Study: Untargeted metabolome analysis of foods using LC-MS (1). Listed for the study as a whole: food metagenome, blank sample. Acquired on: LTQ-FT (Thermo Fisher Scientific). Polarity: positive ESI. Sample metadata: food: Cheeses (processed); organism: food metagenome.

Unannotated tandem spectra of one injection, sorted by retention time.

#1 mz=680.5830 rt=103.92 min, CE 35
663.5677 (0.206)
662.4645 (0.084)
645.4570 (0.031)
575.5690 (1.000)
547.5109 (0.131)
437.4022 (0.028)
435.4246 (0.090)
409.3928 (0.357)
407.3879 (0.408)
383.3311 (0.680)
381.3240 (0.536)
263.1913 (0.032)

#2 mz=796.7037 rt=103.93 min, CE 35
778.5333 (0.204)
764.6013 (0.418)
752.7523 (0.151)
750.5251 (0.224)
747.7097 (0.800)
746.6254 (0.737)
700.3813 (0.252)
634.8292 (0.511)
633.3016 (0.343)
632.1150 (0.177)
618.0533 (0.276)
616.5710 (0.226)
615.5356 (0.719)
603.5040 (0.161)
596.7952 (0.184)
593.5750 (0.250)
576.6980 (0.155)
573.4793 (0.174)
565.5013 (0.772)
564.5146 (0.235)
541.9507 (0.177)
537.3872 (0.368)
536.5425 (0.603)
535.3419 (0.150)
523.4756 (0.309)
522.8755 (0.189)
515.7222 (0.164)
509.4285 (0.484)
508.5051 (0.152)
493.3086 (0.258)
491.4266 (0.323)
468.4327 (0.402)
467.4994 (1.000)
466.4360 (0.253)
465.4126 (0.653)
278.2985 (0.423)

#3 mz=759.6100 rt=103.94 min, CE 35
742.5353 (0.073)
741.5789 (0.310)
728.0995 (0.088)
689.3429 (0.144)
685.4111 (0.127)
644.9478 (0.090)
643.8073 (1.000)
627.5655 (0.249)
618.5210 (0.075)
617.8990 (0.064)
614.9822 (0.190)
605.7154 (0.147)
601.3911 (0.109)
599.5652 (0.062)
598.5942 (0.133)
587.4882 (0.504)
573.4078 (0.088)
571.4219 (0.388)
559.7398 (0.172)
559.0467 (0.078)
543.3680 (0.175)
531.4907 (0.164)
515.5165 (0.066)
507.1143 (0.078)
503.5115 (0.307)
502.4535 (0.151)
477.4931 (0.311)
476.6837 (0.180)
475.2938 (0.781)
461.5269 (0.107)
435.5211 (0.106)
425.2703 (0.090)
337.2390 (0.175)
321.3420 (0.720)
275.2160 (0.096)
235.2684 (0.145)

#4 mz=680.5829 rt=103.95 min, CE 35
663.6010 (0.147)
662.9160 (0.115)
661.8759 (0.027)
645.7158 (0.042)
575.5435 (1.000)
547.5774 (0.098)
437.4995 (0.021)
435.4109 (0.068)
409.4365 (0.335)
407.3405 (0.404)
383.3457 (0.679)
381.3251 (0.431)
263.2003 (0.037)

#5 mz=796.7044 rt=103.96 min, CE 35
778.3250 (0.115)
764.3751 (0.105)
760.7237 (0.052)
750.7503 (0.070)
747.7773 (0.086)
729.6389 (0.082)
716.5322 (0.054)
697.4585 (0.051)
649.7109 (0.078)
616.5536 (0.117)
615.4344 (0.051)
603.7458 (0.180)
592.3481 (0.080)
576.8913 (0.058)
575.4416 (0.115)
565.7283 (0.126)
558.2292 (0.062)
537.3856 (0.205)
525.6661 (0.060)
521.5137 (0.142)
517.3140 (0.054)
514.5476 (0.058)
513.5078 (0.055)
509.5101 (0.434)
508.1855 (0.135)
493.7631 (0.050)
493.1368 (0.115)
491.3746 (0.215)
481.3377 (0.059)
469.7164 (0.125)
468.5544 (0.075)
467.4083 (1.000)
465.2281 (0.050)
337.3835 (0.047)
279.3099 (0.072)
264.2283 (0.058)

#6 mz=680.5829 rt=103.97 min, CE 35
665.4925 (0.224)
664.6280 (0.236)
651.9171 (0.030)
647.6696 (0.034)
636.2667 (0.047)
633.4465 (0.034)
626.2212 (0.021)
615.0064 (0.028)
577.7535 (0.333)
576.6362 (0.185)
575.3560 (0.022)
563.7570 (0.091)
551.3169 (0.023)
549.5586 (0.672)
548.8450 (0.089)
524.6027 (0.154)
521.5174 (0.321)
504.4825 (0.021)
493.4962 (0.084)
471.1992 (0.021)
469.7362 (0.038)
465.2887 (0.162)
437.4726 (0.361)
430.3085 (0.034)
411.4170 (0.324)
409.3321 (0.249)
408.0832 (0.021)
385.4368 (0.051)
384.4460 (0.124)
383.4039 (1.000)
382.7749 (0.237)
381.2952 (0.104)
324.2275 (0.033)
316.3148 (0.023)
229.2562 (0.022)
211.2015 (0.021)

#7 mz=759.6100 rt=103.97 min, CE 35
742.9830 (0.104)
742.0897 (0.116)
741.2610 (0.077)
699.5909 (0.182)
671.6566 (0.092)
643.6002 (0.770)
627.5172 (0.254)
615.6242 (0.641)
605.5401 (0.140)
601.6877 (0.074)
599.4879 (0.110)
598.5204 (0.300)
588.9332 (0.099)
587.5956 (0.596)
586.5576 (0.079)
573.5275 (0.079)
571.5575 (0.232)
559.7429 (0.171)
549.6519 (0.081)
531.4557 (0.329)
504.6990 (0.122)
503.5270 (1.000)
489.7011 (0.230)
484.1637 (0.116)
479.2332 (0.073)
477.4680 (0.354)
475.3286 (0.593)
461.4559 (0.143)
460.4142 (0.102)
453.4672 (0.087)
447.4847 (0.082)
439.4421 (0.126)
437.5045 (0.119)
321.3118 (0.507)
320.3978 (0.115)
293.2731 (0.094)

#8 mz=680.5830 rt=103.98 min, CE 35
663.6187 (0.284)
662.6553 (0.037)
653.6397 (0.025)
649.2437 (0.021)
579.8663 (0.032)
575.6213 (1.000)
547.6535 (0.135)
547.0346 (0.032)
437.2125 (0.024)
435.4338 (0.061)
409.4734 (0.359)
407.3550 (0.439)
383.4066 (0.651)
381.3359 (0.648)
319.2956 (0.021)
263.2513 (0.035)

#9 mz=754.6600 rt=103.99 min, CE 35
736.5251 (1.000)
723.0765 (0.374)
711.7203 (0.552)
709.1400 (0.143)
705.2596 (0.149)
698.7380 (0.365)
686.6785 (0.077)
681.3192 (0.242)
674.5413 (0.072)
635.6762 (0.529)
625.5318 (0.207)
619.3941 (0.114)
617.6006 (0.157)
613.5070 (0.266)
608.6725 (0.129)
607.8078 (0.299)
593.7059 (0.141)
579.6544 (0.376)
578.3957 (0.103)
551.8047 (0.216)
549.6185 (0.437)
537.2726 (0.092)
535.6558 (0.105)
523.6110 (0.153)
521.5176 (0.168)
518.5130 (0.421)
492.5123 (0.083)
473.6805 (0.054)
472.2368 (0.122)
467.4747 (0.485)
453.4889 (0.365)
439.7265 (0.068)
382.0600 (0.144)
361.3585 (0.180)
317.3246 (0.091)
261.1755 (0.085)

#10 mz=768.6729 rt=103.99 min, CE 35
751.5934 (0.114)
736.9485 (0.062)
725.6910 (0.349)
708.7369 (0.363)
696.4354 (0.151)
694.3823 (0.203)
653.5071 (0.161)
652.6656 (0.108)
649.7490 (0.168)
644.4926 (0.084)
627.3195 (0.313)
621.7753 (0.160)
613.9484 (0.115)
608.5538 (0.329)
603.3947 (0.106)
599.7607 (0.129)
588.9214 (0.121)
576.6269 (0.330)
565.6201 (0.271)
551.7729 (0.838)
549.5956 (1.000)
527.4270 (0.389)
523.8459 (0.077)
519.8231 (0.457)
496.2136 (0.165)
495.2149 (0.337)
491.7431 (0.069)
466.3435 (0.151)
465.2044 (0.092)
463.1507 (0.077)
456.4493 (0.077)
439.7272 (0.215)
429.3258 (0.062)
427.3795 (0.159)
425.1019 (0.212)
325.8949 (0.162)

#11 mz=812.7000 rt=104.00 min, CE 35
795.0731 (0.214)
793.8405 (0.196)
748.7191 (0.068)
724.8046 (0.049)
685.7921 (0.078)
642.8406 (0.091)
641.7423 (0.461)
640.6913 (0.468)
639.5945 (0.812)
613.6243 (0.117)
612.7015 (0.134)
611.6574 (0.270)
601.8619 (0.067)
586.3630 (0.056)
585.4964 (0.134)
584.6298 (0.180)
583.7411 (0.142)
562.7750 (0.054)
560.3581 (0.056)
558.2277 (0.078)
557.3859 (0.130)
556.2411 (0.090)
555.5344 (0.320)
532.4811 (0.050)
531.5174 (0.159)
530.6098 (0.394)
529.4140 (1.000)
520.5258 (0.067)
514.6992 (0.073)
508.6563 (0.088)
491.4620 (0.073)
322.3729 (0.071)
321.3024 (0.112)
319.1930 (0.309)
316.8292 (0.062)
285.0919 (0.054)

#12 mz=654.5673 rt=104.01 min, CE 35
637.5847 (0.185)
636.8585 (0.028)
636.0453 (0.021)
549.4731 (1.000)
409.4443 (0.374)
383.3120 (0.289)
381.3545 (0.262)
355.3863 (0.929)

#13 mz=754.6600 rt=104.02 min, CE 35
736.7132 (0.326)
735.9009 (0.128)
665.4937 (0.091)
648.4063 (0.160)
639.9162 (0.201)
635.7085 (0.270)
623.4219 (0.307)
622.7011 (0.081)
613.7056 (0.071)
607.5972 (0.138)
606.2116 (0.157)
605.5472 (0.987)
599.5571 (0.089)
591.5533 (0.107)
577.7274 (0.256)
576.5419 (0.136)
569.3366 (0.194)
565.4101 (0.064)
553.9006 (0.152)
551.5446 (0.145)
549.6816 (1.000)
537.4462 (0.242)
523.5927 (0.183)
521.4698 (0.076)
509.2790 (0.378)
481.3722 (0.118)
467.5551 (0.548)
465.2932 (0.071)
463.6573 (0.238)
455.4764 (0.105)
453.2957 (0.162)
439.4978 (0.541)
437.1534 (0.237)
435.2162 (0.066)
414.3776 (0.096)
409.6614 (0.107)

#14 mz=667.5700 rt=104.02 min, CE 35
561.9775 (0.023)
541.2380 (0.324)
540.6171 (0.028)
523.5364 (1.000)
401.0403 (0.055)
383.4221 (0.209)

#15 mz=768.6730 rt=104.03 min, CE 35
750.6729 (0.205)
725.6516 (0.161)
722.4017 (0.249)
718.5219 (0.166)
708.6263 (0.227)
701.5602 (0.161)
692.1594 (0.200)
680.3955 (0.100)
652.5970 (0.228)
640.9199 (0.258)
627.7989 (0.241)
621.8710 (0.211)
605.4354 (0.328)
603.7677 (0.322)
600.8947 (0.128)
592.4175 (0.249)
591.6478 (0.178)
577.1806 (0.260)
575.9935 (0.401)
569.6588 (0.147)
564.0116 (0.655)
549.5818 (0.579)
536.5522 (0.303)
521.6088 (0.134)
518.3307 (0.244)
512.4716 (0.374)
509.6701 (0.168)
491.4446 (0.374)
481.2977 (0.249)
480.3469 (0.128)
467.4250 (0.811)
463.0447 (0.257)
439.5176 (1.000)
408.4201 (0.172)
355.3616 (0.107)
313.3656 (0.111)

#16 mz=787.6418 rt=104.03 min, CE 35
768.6136 (0.056)
669.8401 (0.082)
657.4406 (0.061)
643.6399 (0.121)
642.7512 (0.094)
633.6708 (0.055)
617.5936 (0.120)
616.5409 (0.088)
615.6203 (0.923)
614.8524 (0.528)
613.9028 (0.268)
602.3937 (0.088)
589.5659 (0.087)
587.5363 (0.451)
586.8758 (0.167)
585.9360 (0.159)
559.5522 (0.801)
558.5302 (0.205)
557.3537 (0.095)
545.5908 (0.095)
532.4980 (0.068)
531.6133 (1.000)
530.7152 (0.517)
529.4657 (0.449)
506.5441 (0.050)
505.5681 (0.398)
504.5407 (0.329)
503.5576 (0.220)
494.5629 (0.064)
489.4991 (0.099)
487.4796 (0.054)
467.6593 (0.100)
321.3781 (0.674)
320.2048 (0.216)
319.3378 (0.153)
303.3397 (0.077)

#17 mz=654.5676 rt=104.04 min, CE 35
637.6213 (0.128)
636.8873 (0.075)
549.5200 (1.000)
409.4041 (0.375)
383.3984 (0.278)
381.3880 (0.269)
355.2968 (0.823)

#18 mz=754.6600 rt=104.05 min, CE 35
737.3048 (0.290)
719.4229 (0.097)
694.4343 (0.250)
684.1724 (0.036)
669.3874 (0.050)
668.4316 (0.067)
663.4120 (0.092)
625.2571 (0.041)
618.1667 (0.171)
613.3229 (0.086)
606.1313 (0.087)
605.4627 (0.145)
577.6115 (0.152)
576.6747 (0.188)
565.9865 (0.043)
551.6010 (0.062)
549.5160 (1.000)
523.8293 (0.080)
521.2676 (0.187)
509.0293 (0.145)
481.1534 (0.044)
479.7682 (0.082)
470.3171 (0.064)
467.4474 (0.137)
455.4470 (0.141)
439.3588 (0.157)
437.5300 (0.312)
409.0799 (0.033)
402.2979 (0.030)
385.0942 (0.068)
271.8223 (0.109)
247.3027 (0.058)

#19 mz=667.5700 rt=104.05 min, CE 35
541.0624 (0.408)
523.6114 (1.000)
401.1989 (0.057)
383.4474 (0.219)

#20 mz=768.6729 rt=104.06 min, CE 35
750.7395 (0.068)
737.4464 (0.145)
736.6066 (0.159)
735.5943 (0.065)
719.4555 (0.380)
708.3754 (0.091)
698.7794 (0.085)
670.6104 (0.071)
641.2399 (0.063)
627.4968 (0.208)
620.4276 (0.056)
605.6734 (0.160)
603.4724 (0.520)
593.5741 (0.189)
577.6817 (0.074)
576.6022 (0.145)
575.4476 (0.150)
551.5090 (0.072)
549.7076 (0.102)
549.0336 (0.072)
547.5505 (0.084)
521.4635 (0.102)
509.5609 (0.076)
508.5425 (0.062)
495.6656 (0.343)
489.4232 (0.083)
481.3773 (0.068)
480.4888 (0.102)
469.2685 (0.055)
467.4742 (0.320)
465.1152 (0.072)
453.1112 (0.142)
441.7213 (0.069)
439.4068 (1.000)
437.2136 (0.079)
435.3588 (0.162)

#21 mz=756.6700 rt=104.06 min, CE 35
738.7890 (0.301)
724.9310 (0.123)
711.5469 (0.240)
700.1303 (0.130)
684.3350 (0.200)
668.5235 (0.196)
656.6407 (0.350)
652.8807 (0.123)
641.7108 (0.396)
626.6365 (0.461)
624.4659 (0.295)
615.9268 (0.185)
615.1571 (0.195)
612.8087 (0.361)
609.5901 (0.244)
608.6752 (0.174)
597.8184 (1.000)
593.2913 (0.173)
566.7235 (0.122)
556.8177 (0.144)
544.5322 (0.068)
529.9639 (0.130)
510.5561 (0.401)
501.5789 (0.134)
494.3376 (0.130)
477.5689 (0.336)
474.5043 (0.107)
454.4836 (0.221)
443.8320 (0.123)
436.7285 (0.088)
404.3811 (0.141)
402.2745 (0.164)
382.3718 (0.107)
369.2455 (0.169)
342.3892 (0.124)
332.2204 (0.124)

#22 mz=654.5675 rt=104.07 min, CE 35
637.3351 (0.216)
635.7964 (0.024)
549.4988 (1.000)
409.4322 (0.359)
383.4295 (0.319)
381.4261 (0.248)
355.3638 (0.727)

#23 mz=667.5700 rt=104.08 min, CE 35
562.7661 (0.025)
541.1165 (0.447)
523.5620 (1.000)
401.0162 (0.043)
383.3924 (0.194)

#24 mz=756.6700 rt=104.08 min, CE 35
738.9443 (0.435)
737.6065 (0.156)
707.4872 (0.720)
706.7140 (0.747)
704.7036 (0.262)
700.4371 (0.385)
698.9696 (0.361)
696.6697 (0.478)
689.5999 (0.299)
684.7969 (0.370)
681.7641 (0.201)
643.7603 (0.274)
625.4561 (0.199)
615.4739 (0.926)
613.8423 (0.409)
601.1599 (0.531)
591.2630 (0.271)
582.2802 (0.924)
581.0168 (0.198)
580.0030 (0.239)
565.8554 (0.487)
550.4440 (0.163)
549.8170 (0.299)
539.7233 (0.481)
537.5800 (0.249)
535.4568 (0.234)
529.6357 (0.215)
485.2342 (0.194)
482.4255 (0.198)
475.6816 (0.341)
455.3152 (0.373)
436.5137 (0.306)
434.4838 (0.974)
426.3051 (0.195)
425.4235 (1.000)
281.2849 (0.448)

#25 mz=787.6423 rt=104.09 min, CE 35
769.5742 (0.071)
729.3981 (0.034)
670.4268 (0.037)
643.8394 (0.059)
643.1059 (0.156)
617.7229 (0.082)
616.6707 (0.051)
615.6567 (1.000)
614.6276 (0.219)
613.6187 (0.087)
589.5364 (0.114)
587.5616 (0.646)
586.3223 (0.125)
561.5700 (0.049)
559.5410 (0.465)
558.4376 (0.146)
557.4451 (0.053)
531.5559 (0.933)
530.4547 (0.369)
529.5039 (0.156)
516.2635 (0.036)
515.3419 (0.139)
505.4028 (0.412)
504.5298 (0.158)
503.4102 (0.262)
495.4858 (0.033)
489.5687 (0.063)
487.5421 (0.049)
467.5151 (0.109)
465.4452 (0.043)
337.1035 (0.050)
323.3411 (0.075)
321.3458 (0.434)
319.3187 (0.177)
313.8668 (0.042)
295.2451 (0.057)

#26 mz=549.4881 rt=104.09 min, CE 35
547.3942 (0.085)
532.3730 (0.091)
531.4854 (0.094)
518.1756 (0.084)
493.2982 (0.143)
491.5934 (0.178)
489.5178 (0.146)
485.2835 (0.069)
482.4269 (0.062)
480.9090 (0.040)
479.2628 (0.101)
475.3829 (0.106)
473.9092 (0.299)
469.2374 (0.113)
461.5325 (0.250)
444.9540 (0.062)
439.4487 (0.187)
422.2864 (0.069)
395.0500 (0.052)
337.3900 (0.087)
326.2632 (0.047)
313.2866 (0.231)
287.2213 (0.124)
285.2999 (0.492)
283.1321 (0.177)
269.2553 (0.170)
265.2386 (1.000)
252.8975 (0.144)
247.2368 (0.124)
238.9873 (0.240)
233.1699 (0.149)
222.9686 (0.037)
221.1057 (0.062)
218.2678 (0.086)
211.0804 (0.562)
170.9574 (0.046)

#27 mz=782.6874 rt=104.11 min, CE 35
746.4442 (0.193)
732.7875 (0.498)
722.3710 (0.232)
720.9554 (0.202)
719.7283 (0.320)
718.0082 (0.221)
689.7133 (0.280)
645.3943 (0.303)
626.5114 (0.359)
622.3015 (0.329)
621.5503 (0.289)
611.6407 (0.345)
607.7271 (0.694)
605.9229 (0.240)
603.6398 (0.312)
582.7128 (0.498)
579.5353 (0.668)
571.7126 (0.319)
561.5718 (0.432)
555.8765 (0.409)
554.6102 (0.272)
550.5142 (0.410)
548.3488 (0.212)
523.6978 (0.430)
517.3619 (0.391)
509.5927 (0.272)
501.0541 (0.685)
498.6047 (0.243)
489.4883 (0.288)
480.6808 (0.213)
479.4088 (0.689)
469.3208 (0.224)
465.5206 (0.322)
439.4221 (0.371)
412.1782 (0.382)
317.0389 (1.000)

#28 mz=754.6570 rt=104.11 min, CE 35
738.7239 (1.000)
722.4691 (0.207)
710.6761 (0.282)
707.4338 (0.733)
703.1616 (0.384)
701.3949 (0.173)
697.3124 (0.246)
689.4981 (0.132)
679.4616 (0.260)
662.3818 (0.358)
641.5367 (0.277)
640.3683 (0.134)
629.5660 (0.516)
615.4778 (0.983)
613.6181 (0.159)
609.6629 (0.336)
585.8268 (0.302)
581.1042 (0.165)
565.7084 (0.656)
563.8124 (0.640)
551.5012 (0.262)
530.5939 (0.166)
529.7022 (0.127)
521.2004 (0.128)
508.5403 (0.170)
501.5892 (0.221)
499.3423 (0.153)
483.1556 (0.354)
479.2200 (0.392)
477.3867 (0.128)
474.7186 (0.267)
451.4991 (0.228)
449.1859 (0.311)
439.5059 (0.312)
411.3544 (0.507)
317.3156 (0.164)

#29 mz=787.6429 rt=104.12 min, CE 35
769.0742 (0.161)
741.6271 (0.056)
738.5101 (0.058)
725.7260 (0.052)
712.9427 (0.048)
701.5389 (0.083)
653.8817 (0.081)
642.7176 (0.090)
617.4178 (0.049)
615.7039 (1.000)
614.9551 (0.375)
613.4908 (0.100)
588.9228 (0.049)
587.6852 (0.438)
586.9575 (0.068)
578.5779 (0.058)
561.3765 (0.066)
559.5721 (0.629)
558.6027 (0.130)
557.4955 (0.067)
543.3948 (0.108)
531.5400 (0.870)
530.4887 (0.459)
529.5453 (0.120)
515.7394 (0.064)
509.5660 (0.059)
507.5778 (0.065)
505.4064 (0.319)
495.6605 (0.069)
489.6525 (0.101)
488.2341 (0.055)
487.5730 (0.076)
467.8962 (0.106)
321.3671 (0.340)
319.8506 (0.104)
295.3369 (0.095)

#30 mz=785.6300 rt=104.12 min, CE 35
767.6560 (0.030)
735.5553 (0.034)
669.5927 (0.026)
641.5900 (0.223)
615.6296 (0.126)
614.9639 (0.060)
613.6194 (0.837)
612.4476 (0.072)
597.5194 (0.040)
585.5449 (0.320)
559.5057 (0.056)
557.6514 (0.416)
556.8381 (0.061)
549.5710 (0.028)
531.5237 (0.051)
529.5953 (1.000)
528.7897 (0.094)
515.5834 (0.031)
513.3505 (0.026)
505.3835 (0.053)
504.4270 (0.032)
503.4756 (0.584)
501.4540 (0.104)
493.4891 (0.038)
487.5748 (0.047)
481.4131 (0.041)
467.3956 (0.027)
465.4624 (0.036)
439.5214 (0.039)
321.3676 (0.084)
320.7239 (0.043)
319.2849 (0.393)
318.0632 (0.035)
293.2816 (0.047)
276.0772 (0.029)
263.2639 (0.058)

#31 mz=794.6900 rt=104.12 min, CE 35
777.7389 (0.030)
776.9354 (0.071)
763.4430 (0.026)
759.1022 (0.038)
749.7009 (0.027)
745.5707 (0.036)
714.8702 (0.033)
658.7449 (0.047)
632.5998 (0.425)
616.6442 (0.137)
614.5779 (0.806)
602.5210 (0.059)
591.5453 (0.101)
580.6707 (0.040)
563.5917 (0.021)
538.5681 (0.028)
535.4811 (0.023)
523.3427 (0.029)
517.8301 (0.022)
509.5601 (0.045)
507.5222 (0.114)
506.5885 (0.030)
493.5099 (0.035)
489.5891 (0.026)
467.4320 (0.230)
396.7046 (0.028)
391.3606 (0.024)
278.8917 (0.041)
278.2774 (1.000)
266.2197 (0.059)
264.3334 (0.245)
210.0716 (0.038)

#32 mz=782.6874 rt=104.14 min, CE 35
763.4356 (0.588)
740.2015 (0.084)
730.5453 (0.191)
717.3554 (0.344)
696.3137 (0.312)
688.3267 (0.621)
680.7360 (0.457)
653.5744 (0.088)
651.5545 (0.200)
650.6987 (0.273)
624.7213 (1.000)
620.7125 (0.217)
613.6057 (0.102)
610.3878 (0.822)
602.6827 (0.266)
601.6444 (0.157)
589.3635 (0.093)
586.5144 (0.139)
579.3579 (0.435)
564.4968 (0.349)
558.7870 (0.173)
555.6470 (0.251)
536.1510 (0.216)
526.3636 (0.236)
521.6383 (0.281)
502.7935 (0.199)
501.4638 (0.388)
500.5590 (0.092)
480.4682 (0.265)
468.7961 (0.093)
454.5529 (0.138)
434.9888 (0.325)
429.3160 (0.287)
407.4932 (0.283)
351.1650 (0.123)
296.1733 (0.337)

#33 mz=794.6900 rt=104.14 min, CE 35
776.6951 (0.163)
763.2306 (0.041)
750.6203 (0.024)
745.1815 (0.024)
734.6334 (0.122)
727.7809 (0.067)
684.8299 (0.026)
660.9677 (0.071)
653.5763 (0.022)
632.6352 (0.426)
630.3179 (0.032)
619.5547 (0.027)
616.7150 (0.356)
614.6287 (1.000)
602.4279 (0.027)
591.6443 (0.208)
573.6567 (0.042)
563.3942 (0.165)
560.5069 (0.025)
535.5740 (0.021)
533.7354 (0.043)
529.3403 (0.022)
526.7738 (0.021)
523.7657 (0.034)
519.7026 (0.025)
507.5383 (0.076)
505.4145 (0.042)
491.4540 (0.041)
481.2956 (0.070)
479.7128 (0.030)
467.4129 (0.415)
344.0278 (0.025)
282.6886 (0.023)
271.0361 (0.033)
264.3339 (0.243)
261.1786 (0.076)

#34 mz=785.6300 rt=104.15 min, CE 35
767.6775 (0.080)
740.4482 (0.056)
717.7925 (0.039)
641.7799 (0.298)
615.5233 (0.258)
613.5014 (1.000)
598.6951 (0.039)
585.4362 (0.352)
559.6159 (0.086)
558.9733 (0.049)
557.5307 (0.511)
546.6453 (0.052)
537.4998 (0.073)
531.5198 (0.065)
530.1728 (0.057)
529.4843 (0.970)
519.5506 (0.036)
515.6569 (0.059)
506.7324 (0.076)
505.6061 (0.091)
503.5514 (0.553)
502.7929 (0.135)
501.5751 (0.071)
498.5620 (0.044)
494.6597 (0.039)
493.4699 (0.098)
487.3408 (0.123)
485.4073 (0.061)
468.1448 (0.093)
467.3636 (0.038)
465.1419 (0.103)
461.8463 (0.065)
421.9857 (0.039)
321.3171 (0.161)
319.3491 (0.480)
293.2529 (0.078)

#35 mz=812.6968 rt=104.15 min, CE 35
794.5700 (0.091)
763.8995 (0.069)
762.9405 (0.066)
677.7333 (0.094)
641.5887 (0.152)
640.7509 (0.369)
639.5775 (0.658)
618.5458 (0.080)
612.6435 (0.129)
611.5623 (0.162)
586.8288 (0.083)
584.6401 (0.154)
583.7083 (0.294)
577.5213 (0.098)
569.6577 (0.114)
558.5775 (0.095)
557.6484 (0.251)
556.4597 (0.254)
555.5201 (0.234)
552.0314 (0.066)
533.6290 (0.118)
532.4707 (0.228)
531.5184 (0.213)
530.5919 (0.419)
529.5850 (1.000)
528.3828 (0.140)
527.6016 (0.089)
524.4693 (0.069)
523.4970 (0.062)
491.3770 (0.080)
467.4202 (0.072)
322.0815 (0.191)
321.3179 (0.304)
320.3955 (0.080)
319.3435 (0.231)
271.2555 (0.071)

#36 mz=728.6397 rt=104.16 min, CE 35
711.3848 (0.156)
710.5334 (0.205)
709.3863 (0.049)
697.6668 (0.139)
692.9657 (0.138)
679.4555 (0.110)
661.6098 (0.164)
642.7903 (0.067)
640.4084 (0.052)
639.6337 (0.103)
622.5330 (0.072)
579.6232 (0.482)
578.4881 (0.404)
565.6073 (0.132)
563.5027 (0.054)
553.5639 (0.071)
552.5109 (0.071)
551.5833 (0.234)
550.7140 (0.383)
524.6586 (0.099)
523.5037 (1.000)
495.5815 (0.284)
493.3743 (0.103)
481.4967 (0.057)
469.4826 (0.053)
465.4927 (0.236)
455.5222 (0.198)
454.3460 (0.130)
453.6951 (0.088)
442.5295 (0.054)
435.2352 (0.077)
427.3772 (0.109)
409.1533 (0.136)
383.4272 (0.104)
356.0867 (0.051)
215.2559 (0.053)

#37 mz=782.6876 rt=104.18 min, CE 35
748.2727 (0.281)
739.7534 (0.667)
720.7254 (0.206)
719.4744 (0.500)
701.5934 (0.255)
662.2544 (0.436)
647.4744 (0.250)
638.6877 (0.501)
625.5087 (0.376)
612.5638 (0.220)
603.7787 (0.165)
602.9572 (0.444)
593.8500 (0.390)
592.7109 (0.214)
591.7054 (0.332)
583.6275 (0.165)
581.6546 (0.209)
579.5215 (0.345)
578.4287 (0.220)
577.6564 (0.331)
561.3961 (0.361)
556.7983 (0.149)
522.5423 (0.313)
509.5601 (0.941)
498.5603 (0.177)
495.5356 (0.213)
485.4568 (0.197)
481.4107 (0.161)
469.1528 (0.239)
468.3858 (0.335)
467.4209 (0.420)
463.3561 (0.383)
453.3972 (0.320)
439.2238 (1.000)
331.8621 (0.211)
285.2791 (0.267)

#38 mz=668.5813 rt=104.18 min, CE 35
563.8710 (0.022)
563.0281 (0.022)
542.1586 (0.166)
541.2424 (0.377)
540.5257 (0.062)
524.5581 (0.527)
523.5587 (1.000)
401.1703 (0.071)
383.3998 (0.324)

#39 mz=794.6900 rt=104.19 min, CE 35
777.6873 (0.119)
776.6437 (0.130)
763.6454 (0.192)
745.6533 (1.000)
730.8326 (0.065)
727.5325 (0.156)
708.5366 (0.054)
707.0173 (0.042)
685.6061 (0.067)
653.8793 (0.051)
634.6732 (0.058)
632.7432 (0.043)
619.7709 (0.057)
602.8591 (0.046)
601.5416 (0.267)
591.3694 (0.210)
578.9746 (0.033)
574.0551 (0.053)
573.3956 (0.275)
563.2720 (0.077)
547.5264 (0.062)
545.4840 (0.032)
538.2172 (0.078)
535.5510 (0.049)
523.4868 (0.066)
521.5380 (0.070)
507.3983 (0.383)
495.4051 (0.050)
493.7946 (0.038)
491.3316 (0.081)
489.2567 (0.250)
481.4940 (0.164)
479.5182 (0.037)
467.3289 (0.442)
465.3008 (0.133)
437.5085 (0.047)

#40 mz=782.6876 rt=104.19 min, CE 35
765.8161 (0.523)
734.4993 (0.227)
725.7054 (0.469)
724.0423 (0.312)
717.7678 (0.162)
695.8133 (0.123)
667.5008 (0.354)
639.5292 (0.511)
625.3257 (0.480)
623.5121 (0.967)
618.6013 (0.177)
611.3939 (0.724)
601.6545 (0.181)
597.8183 (0.210)
583.7294 (0.210)
578.9993 (0.120)
562.4884 (0.190)
551.2686 (0.185)
545.0510 (0.129)
529.4661 (0.135)
528.6328 (0.187)
527.5214 (0.719)
507.5494 (0.280)
506.5790 (0.181)
503.4887 (0.188)
501.4888 (1.000)
499.4377 (0.205)
496.6009 (0.184)
493.6537 (0.133)
492.8201 (0.224)
468.3495 (0.133)
440.5387 (0.217)
375.4407 (0.119)
359.3411 (0.128)
319.2383 (0.184)
273.1823 (0.201)
